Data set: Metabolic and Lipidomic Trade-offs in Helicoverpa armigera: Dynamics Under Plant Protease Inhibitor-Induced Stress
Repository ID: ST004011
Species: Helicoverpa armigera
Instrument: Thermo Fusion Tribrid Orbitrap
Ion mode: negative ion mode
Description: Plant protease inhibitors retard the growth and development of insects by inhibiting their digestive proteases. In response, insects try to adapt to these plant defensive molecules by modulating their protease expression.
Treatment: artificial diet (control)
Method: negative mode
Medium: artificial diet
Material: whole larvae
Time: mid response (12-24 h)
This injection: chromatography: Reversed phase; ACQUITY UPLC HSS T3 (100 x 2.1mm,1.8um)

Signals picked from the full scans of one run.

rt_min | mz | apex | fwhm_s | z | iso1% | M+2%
1.41 | 717.4550 | 2.1e4 | 11 | - | - | -
1.41 | 314.2307 | 1.8e4 | 12 | - | - | -
1.41 | 426.2171 | 1.5e4 | 11 | - | - | -
1.41 | 341.2337 | 1.5e4 | 18 | - | - | -
1.41 | 669.1506 | 1.4e4 | 14 | - | - | -
1.41 | 495.2043 | 1.2e4 | 11 | - | - | -
1.41 | 665.4410 | 1.2e4 | 9 | - | - | -
1.41 | 564.2927 | 1.2e4 | 14 | - | - | -
1.41 | 501.1160 | 1.2e4 | 18 | - | - | -
1.41 | 541.2389 | 1.1e4 | 16 | - | - | -
1.41 | 411.2157 | 1.1e4 | 14 | - | - | -
1.41 | 450.2980 | 1.0e4 | 11 | - | - | -
1.41 | 441.1817 | 9.9e3 | 23 | - | - | -
1.41 | 632.2805 | 9.5e3 | 18 | - | - | -
1.41 | 419.2303 | 9.0e3 | 12 | - | - | -
1.41 | 339.2292 | 8.5e3 | 14 | - | - | -
1.41 | 623.4537 | 8.3e3 | 21 | 1 | 55 | -
1.44 | 435.2968 | 5.1e4 | 12 | 1 | 23 | -
1.44 | 585.1891 | 4.2e4 | 14 | 1 | 22 | -
1.44 | 272.0361 | 3.1e4 | 11 | - | - | -
1.44 | 533.1755 | 3.1e4 | 16 | 1 | 27 | -
1.44 | 458.1621 | 2.9e4 | 11 | - | - | -
1.44 | 472.2476 | 2.5e4 | 16 | 1 | 31 | -
1.44 | 502.2583 | 2.4e4 | 12 | 1 | 25 | -
1.44 | 653.1769 | 2.3e4 | 14 | 1 | 40 | -
1.44 | 511.1845 | 2.1e4 | 14 | 1 | 33 | -
1.44 | 313.2547 | 1.9e4 | 11 | - | - | -
1.44 | 490.2907 | 1.9e4 | 14 | - | - | -
1.44 | 579.1722 | 1.7e4 | 16 | - | - | -
1.44 | 439.1849 | 1.5e4 | 16 | - | - | -
1.44 | 359.2443 | 1.5e4 | 12 | - | - | -
1.44 | 721.1641 | 1.5e4 | 14 | - | - | -
1.44 | 301.2387 | 1.5e4 | 16 | - | - | -
1.44 | 433.1978 | 1.4e4 | 12 | - | - | -
1.44 | 313.2174 | 1.4e4 | 12 | - | - | -
1.44 | 481.3175 | 1.3e4 | 28 | - | - | -
1.44 | 737.1382 | 1.2e4 | 14 | - | - | -
1.44 | 785.4428 | 1.1e4 | 9 | - | - | -
1.44 | 506.2525 | 1.0e4 | 16 | - | - | -
1.44 | 579.2133 | 1.0e4 | 7 | - | - | -
1.44 | 442.1670 | 8.6e3 | 12 | - | - | -
1.47 | 451.2708 | 3.1e4 | 11 | 1 | 32 | -
1.47 | 647.1595 | 1.1e4 | 16 | - | - | -
1.47 | 394.2966 | 1.1e4 | 11 | - | - | -
1.47 | 507.1725 | 1.0e4 | 16 | - | - | -
1.47 | 715.1468 | 8.5e3 | 9 | - | - | -
1.47 | 501.1856 | 8.2e3 | 11 | - | - | -
1.50 | 316.9478 | 5.8e4 | 34 | - | - | -
1.50 | 516.2737 | 2.7e4 | 14 | 1 | 30 | -
1.50 | 604.2883 | 9.7e3 | 12 | - | - | -
1.50 | 450.2634 | 9.2e3 | 14 | - | - | -
1.50 | 396.8913 | 8.7e3 | 7 | - | - | -
1.53 | 415.2706 | 6.9e4 | 14 | 1 | 24 | -
1.53 | 384.9357 | 4.6e4 | 12 | - | - | -
1.53 | 248.9607 | 4.2e4 | 39 | - | - | -
1.53 | 448.2474 | 3.8e4 | 14 | 1 | 18 | -
1.53 | 452.9232 | 3.6e4 | 12 | - | - | -
1.53 | 394.8915 | 2.5e4 | 14 | - | - | -
1.53 | 468.8972 | 2.3e4 | 12 | - | - | -
1.53 | 446.9065 | 2.1e4 | 16 | - | - | -
1.53 | 242.9438 | 2.0e4 | 19 | - | - | -
1.53 | 386.2916 | 1.8e4 | 11 | - | - | -
1.53 | 536.8848 | 1.8e4 | 12 | - | - | -
1.53 | 530.8676 | 1.6e4 | 16 | - | - | -
1.53 | 462.8799 | 1.6e4 | 30 | - | - | -
1.53 | 270.7793 | 1.5e4 | 85 | - | - | -
1.53 | 469.3179 | 1.5e4 | 28 | - | - | -
1.53 | 525.3353 | 1.5e4 | 19 | 1 | 34 | -
1.53 | 598.8547 | 1.2e4 | 11 | - | - | -
1.53 | 403.2261 | 1.1e4 | 14 | - | - | -
1.53 | 604.8721 | 1.1e4 | 14 | - | - | -
1.53 | 343.1564 | 8.7e3 | 9 | - | - | -
1.53 | 471.3331 | 8.3e3 | 28 | - | - | -
1.53 | 516.2353 | 8.2e3 | 12 | - | - | -
1.56 | 317.2122 | 5.7e4 | 12 | 1 | 23 | -
1.56 | 582.3422 | 4.7e4 | 12 | 1 | 28 | -
1.56 | 378.9189 | 3.3e4 | 14 | - | - | -
1.56 | 310.9320 | 2.3e4 | 18 | - | - | -
1.56 | 520.9107 | 2.2e4 | 11 | - | - | -
1.56 | 413.2550 | 2.0e4 | 16 | - | - | -
1.56 | 514.8937 | 1.9e4 | 11 | - | - | -
1.56 | 588.8988 | 1.1e4 | 11 | - | - | -
1.56 | 582.8814 | 1.1e4 | 18 | - | - | -
1.56 | 374.9069 | 1.0e4 | 12 | - | - | -
1.56 | 306.9196 | 9.6e3 | 25 | - | - | -
1.56 | 362.9414 | 8.4e3 | 28 | - | - | -
1.56 | 238.9318 | 8.3e3 | 9 | - | - | -
1.56 | 322.9143 | 8.2e3 | 14 | - | - | -
1.59 | 799.2526 | 5.0e4 | 9 | 1 | 41 | -
1.59 | 493.2902 | 4.3e4 | 9 | - | - | -
1.59 | 619.2899 | 4.1e4 | 16 | 1 | 28 | -
1.59 | 256.1921 | 2.6e4 | 11 | - | - | -
1.59 | 815.2268 | 2.1e4 | 12 | - | - | -
1.59 | 561.2777 | 1.6e4 | 7 | - | - | -
1.59 | 275.2020 | 1.2e4 | 9 | - | - | -
1.59 | 721.2359 | 1.2e4 | 16 | - | - | -
1.59 | 361.2001 | 8.5e3 | 7 | - | - | -
1.62 | 269.2125 | 5.2e4 | 51 | 1 | 19 | -
1.62 | 447.1440 | 3.1e4 | 18 | - | - | -
1.62 | 679.2514 | 3.1e4 | 14 | 1 | 20 | -
1.62 | 867.2401 | 2.5e4 | 9 | - | - | -
1.62 | 747.2392 | 2.2e4 | 12 | - | - | -
1.62 | 1191.5873 | 2.2e4 | 9 | 1 | 60 | -
1.62 | 323.1688 | 2.1e4 | 18 | - | - | -
1.62 | 793.2357 | 2.0e4 | 7 | - | - | -
1.62 | 653.2486 | 1.8e4 | 7 | - | - | -
1.62 | 725.2487 | 1.7e4 | 19 | 1 | 48 | -
1.62 | 515.1324 | 1.6e4 | 19 | - | - | -
1.62 | 861.2229 | 1.4e4 | 9 | - | - | -
1.62 | 557.2741 | 1.2e4 | 16 | - | - | -
1.62 | 929.4484 | 1.0e4 | 11 | - | - | -
1.65 | 544.2675 | 3.1e4 | 14 | - | - | -
1.65 | 1160.5299 | 2.2e4 | 16 | 1 | 57 | -
1.65 | 907.4666 | 2.2e4 | 16 | 1 | 49 | -
1.65 | 1138.5480 | 1.8e4 | 18 | - | - | -
1.65 | 311.1574 | 1.8e4 | 11 | - | - | -
1.65 | 625.4151 | 1.7e4 | 12 | - | - | -
1.65 | 291.1969 | 1.5e4 | 19 | - | - | -
1.65 | 612.2550 | 1.2e4 | 7 | - | - | -
1.65 | 566.2497 | 1.0e4 | 11 | - | - | -
1.65 | 395.1305 | 9.2e3 | 19 | - | - | -
1.65 | 438.2633 | 8.7e3 | 14 | - | - | -
1.65 | 737.4798 | 8.6e3 | 9 | - | - | -
1.68 | 588.2567 | 6.1e4 | 25 | 1 | 27 | -
1.68 | 604.2212 | 5.9e4 | 23 | 1 | 30 | -
1.68 | 1070.5605 | 5.3e4 | 12 | 1 | 57 | 25
1.68 | 520.2460 | 4.7e4 | 23 | - | - | -
1.68 | 520.2905 | 3.7e4 | 11 | - | - | -
1.68 | 1112.6072 | 2.9e4 | 11 | 1 | 67 | -
1.68 | 832.4453 | 2.8e4 | 14 | 1 | 65 | -
1.68 | 431.2210 | 2.7e4 | 18 | 1 | 22 | -
1.68 | 1116.5658 | 2.6e4 | 14 | 1 | 77 | -
1.68 | 619.1861 | 1.7e4 | 18 | - | - | -
1.68 | 339.2544 | 1.4e4 | 27 | - | - | -
1.68 | 714.2653 | 1.4e4 | 19 | - | - | -
1.68 | 445.2365 | 1.3e4 | 16 | - | - | -
1.68 | 680.3066 | 9.7e3 | 14 | - | - | -
1.68 | 688.1827 | 9.5e3 | 25 | - | - | -
1.68 | 461.2549 | 9.2e3 | 14 | - | - | -
1.68 | 461.2796 | 8.2e3 | 11 | - | - | -
1.71 | 698.2912 | 6.9e4 | 21 | 1 | 38 | -
1.71 | 1037.5868 | 6.6e4 | 12 | 1 | 54 | 14
1.71 | 786.4402 | 4.7e4 | 12 | 1 | 52 | -
1.71 | 1039.5037 | 3.6e4 | 19 | 1 | 60 | 27
1.71 | 1127.5556 | 2.9e4 | 9 | 1 | 53 | -
1.71 | 828.4873 | 2.9e4 | 11 | 1 | 52 | -
1.71 | 646.2777 | 2.9e4 | 18 | 1 | 22 | -
1.71 | 1041.5452 | 2.8e4 | 18 | - | - | -
1.71 | 788.5098 | 2.4e4 | 9 | - | - | -
1.71 | 1079.6332 | 2.3e4 | 11 | 1 | 62 | -
1.71 | 277.2177 | 2.2e4 | 16 | - | - | -
1.71 | 808.4223 | 2.1e4 | 12 | - | - | -
1.71 | 311.1798 | 1.8e4 | 14 | - | - | -
1.71 | 692.2741 | 1.7e4 | 16 | - | - | -
1.71 | 475.2856 | 1.6e4 | 14 | - | - | -
1.71 | 311.1591 | 1.5e4 | 12 | - | - | -
1.71 | 620.2746 | 1.4e4 | 25 | - | - | -
1.71 | 311.1778 | 1.4e4 | 16 | - | - | -
1.71 | 620.1933 | 1.3e4 | 27 | - | - | -
1.71 | 586.2916 | 1.3e4 | 12 | - | - | -
1.71 | 854.4289 | 1.2e4 | 12 | - | - | -
1.71 | 673.2126 | 1.2e4 | 28 | - | - | -
1.71 | 594.2246 | 1.2e4 | 19 | - | - | -
1.71 | 657.3304 | 1.0e4 | 19 | - | - | -
1.71 | 481.2574 | 9.2e3 | 12 | - | - | -
1.71 | 459.2611 | 8.6e3 | 9 | - | - | -
1.74 | 558.2251 | 6.2e4 | 21 | - | - | -
1.74 | 1059.5683 | 5.1e4 | 12 | 1 | 59 | -
1.74 | 502.2946 | 4.2e4 | 14 | 1 | 28 | -
1.74 | 552.2873 | 4.1e4 | 16 | 1 | 22 | 26
1.74 | 971.5161 | 3.8e4 | 16 | 1 | 50 | 28
1.74 | 331.2049 | 2.8e4 | 12 | - | - | -
1.74 | 646.3091 | 2.6e4 | 14 | - | - | -
1.74 | 1092.5423 | 2.5e4 | 16 | 1 | 56 | -
1.74 | 572.2410 | 1.7e4 | 19 | - | - | -
1.74 | 629.3336 | 1.6e4 | 14 | - | - | -
1.74 | 1195.5424 | 1.5e4 | 12 | - | - | -
1.74 | 423.1968 | 1.4e4 | 12 | - | - | -
1.74 | 1175.4793 | 1.4e4 | 16 | - | - | -
1.74 | 876.4090 | 1.3e4 | 14 | - | - | -
1.74 | 534.2195 | 1.2e4 | 18 | - | - | -
1.74 | 574.1887 | 1.2e4 | 21 | - | - | -
1.74 | 545.2715 | 1.1e4 | 12 | - | - | -
1.74 | 618.2364 | 9.9e3 | 18 | - | - | -
1.74 | 651.3155 | 9.6e3 | 18 | - | - | -
1.74 | 579.3070 | 9.5e3 | 16 | - | - | -
1.77 | 1017.5216 | 4.8e4 | 16 | 1 | 55 | -
1.77 | 627.4313 | 3.1e4 | 12 | 1 | 39 | -
1.77 | 532.2223 | 2.4e4 | 25 | - | - | -
1.77 | 1107.4907 | 2.2e4 | 21 | 1 | 41 | -
1.77 | 408.3123 | 1.6e4 | 16 | - | - | -
1.77 | 580.2883 | 1.6e4 | 18 | - | - | -
1.77 | 559.2413 | 1.4e4 | 21 | - | - | -
1.77 | 832.5725 | 1.4e4 | 11 | - | - | -
1.77 | 588.2441 | 1.3e4 | 23 | - | - | -
1.77 | 579.2857 | 1.3e4 | 14 | - | - | -
1.77 | 1063.5284 | 1.2e4 | 21 | - | - | -
1.77 | 1085.5098 | 9.3e3 | 18 | - | - | -
1.77 | 453.1573 | 9.3e3 | 11 | - | - | -
1.77 | 622.1944 | 8.8e3 | 23 | - | - | -
